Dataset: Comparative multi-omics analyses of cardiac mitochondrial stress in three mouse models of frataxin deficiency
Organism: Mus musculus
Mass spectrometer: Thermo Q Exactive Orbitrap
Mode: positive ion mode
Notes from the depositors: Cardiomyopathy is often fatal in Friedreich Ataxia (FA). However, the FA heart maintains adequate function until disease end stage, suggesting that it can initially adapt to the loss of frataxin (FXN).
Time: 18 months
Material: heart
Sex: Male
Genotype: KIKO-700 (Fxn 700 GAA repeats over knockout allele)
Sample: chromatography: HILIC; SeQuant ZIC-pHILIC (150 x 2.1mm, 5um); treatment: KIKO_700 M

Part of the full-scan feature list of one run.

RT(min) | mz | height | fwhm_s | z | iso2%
11.83 | 133.074 | 4.9e4 | 54 | - | -
11.83 | 212.053 | 4.9e4 | 9 | - | -
11.83 | 199.044 | 3.8e4 | 9 | - | -
11.83 | 190.071 | 3.8e4 | 13 | - | -
11.83 | 147.071 | 3.3e4 | 23 | - | -
11.83 | 189.160 | 2.6e4 | 14 | - | -
11.83 | 136.057 | 2.4e4 | 119 | - | -
11.85 | 151.087 | 2.5e5 | 20 | 1 | -
11.85 | 318.203 | 2.0e5 | 10 | 1 | -
11.85 | 169.058 | 9.3e4 | 8 | - | -
11.85 | 522.204 | 8.0e4 | 24 | - | -
11.85 | 204.087 | 7.7e4 | 24 | - | -
11.85 | 252.144 | 6.5e4 | 211 | - | -
11.85 | 112.087 | 5.8e4 | 30 | - | -
11.85 | 114.062 | 5.5e4 | 35 | - | -
11.85 | 270.149 | 5.3e4 | 19 | - | -
11.85 | 227.125 | 5.0e4 | 8 | - | -
11.85 | 194.103 | 4.6e4 | 35 | - | -
11.85 | 275.135 | 4.1e4 | 15 | - | -
11.85 | 261.121 | 3.7e4 | 9 | - | -
11.85 | 122.077 | 3.3e4 | 71 | - | -
11.85 | 199.991 | 3.1e4 | 5 | - | -
11.85 | 106.086 | 2.7e4 | 348 | - | -
11.88 | 175.119 | 7.2e4 | 31 | - | -
11.88 | 332.095 | 5.2e4 | 8 | - | -
11.88 | 336.078 | 3.5e4 | 6 | - | -
11.88 | 173.092 | 3.2e4 | 33 | - | -
11.90 | 144.102 | 1.8e5 | 10 | - | -
11.90 | 119.090 | 1.3e5 | 369 | - | -
11.90 | 190.119 | 9.8e4 | 13 | - | -
11.90 | 333.169 | 6.6e4 | 20 | - | -
11.90 | 344.006 | 6.0e4 | 5 | - | -
11.90 | 284.086 | 5.7e4 | 14 | - | -
11.90 | 222.006 | 3.6e4 | 8 | - | -
11.90 | 319.162 | 3.4e4 | 8 | - | -
11.92 | 216.985 | 2.5e5 | 8 | - | -
11.92 | 290.146 | 6.2e4 | 13 | - | -
11.92 | 184.090 | 5.8e4 | 48 | - | -
11.92 | 443.060 | 4.4e4 | 6 | - | -
11.92 | 132.082 | 3.1e4 | 10 | - | -
11.92 | 122.086 | 3.0e4 | 29 | - | -
11.92 | 125.090 | 2.7e4 | 8 | - | -
11.94 | 292.103 | 2.6e5 | 10 | - | -
11.94 | 388.999 | 2.5e5 | 18 | - | -
11.94 | 562.096 | 1.4e5 | 11 | - | -
11.94 | 470.145 | 1.4e5 | 18 | - | -
11.94 | 542.068 | 1.3e5 | 14 | - | -
11.94 | 280.103 | 1.0e5 | 20 | - | -
11.94 | 186.088 | 7.1e4 | 48 | - | -
11.94 | 247.140 | 5.3e4 | 14 | - | -
11.94 | 241.155 | 5.2e4 | 354 | - | -
11.94 | 200.092 | 3.3e4 | 9 | - | -
11.94 | 294.228 | 2.9e4 | 57 | - | -
11.94 | 188.128 | 2.5e4 | 9 | - | -
11.94 | 184.097 | 2.5e4 | 15 | - | -
11.96 | 252.073 | 2.9e5 | 10 | 1 | -
11.96 | 306.093 | 1.6e5 | 25 | - | -
11.96 | 561.014 | 1.6e5 | 16 | - | -
11.96 | 205.082 | 1.4e5 | 29 | - | -
11.96 | 382.982 | 9.5e4 | 19 | - | -
11.96 | 421.077 | 6.7e4 | 11 | - | -
11.96 | 326.102 | 5.9e4 | 15 | - | -
11.96 | 471.052 | 5.0e4 | 16 | - | -
11.96 | 154.061 | 4.7e4 | 366 | - | -
11.96 | 153.077 | 4.4e4 | 155 | - | -
11.96 | 251.994 | 4.3e4 | 18 | - | -
11.96 | 333.086 | 3.5e4 | 14 | - | -
11.96 | 248.097 | 3.1e4 | 15 | - | -
11.98 | 276.156 | 1.0e5 | 25 | - | -
11.98 | 530.019 | 6.8e4 | 16 | - | -
11.98 | 406.091 | 4.6e4 | 18 | - | -
11.98 | 380.113 | 4.3e4 | 6 | - | -
11.98 | 282.035 | 4.0e4 | 10 | - | -
11.98 | 492.030 | 3.1e4 | 10 | - | -
11.98 | 447.005 | 3.1e4 | 12 | - | -
11.98 | 733.024 | 2.9e4 | 6 | - | -
11.98 | 348.049 | 2.5e4 | 7 | - | -
12.00 | 336.022 | 3.1e5 | 16 | - | -
12.00 | 219.134 | 2.5e5 | 15 | - | -
12.00 | 260.053 | 2.2e5 | 12 | - | -
12.00 | 164.008 | 2.0e5 | 19 | - | -
12.00 | 554.996 | 8.1e4 | 15 | - | -
12.00 | 335.135 | 7.2e4 | 16 | - | -
12.00 | 298.036 | 7.1e4 | 18 | - | -
12.00 | 277.140 | 6.7e4 | 12 | - | -
12.00 | 232.037 | 6.7e4 | 24 | - | -
12.00 | 319.125 | 5.9e4 | 11 | - | -
12.00 | 210.977 | 5.3e4 | 14 | - | -
12.00 | 324.046 | 4.8e4 | 23 | - | -
12.00 | 353.020 | 4.5e4 | 11 | - | -
12.00 | 172.170 | 4.3e4 | 356 | - | -
12.00 | 480.105 | 3.4e4 | 12 | - | -
12.00 | 619.018 | 3.1e4 | 7 | - | -
12.00 | 611.068 | 2.9e4 | 9 | - | -
12.00 | 153.139 | 2.7e4 | 28 | - | -
12.00 | 123.051 | 2.4e4 | 18 | - | -
12.02 | 247.094 | 3.2e5 | 18 | - | -
12.02 | 486.054 | 2.6e5 | 11 | - | -
12.02 | 508.037 | 2.1e5 | 14 | - | -
12.02 | 327.024 | 8.4e4 | 9 | - | -
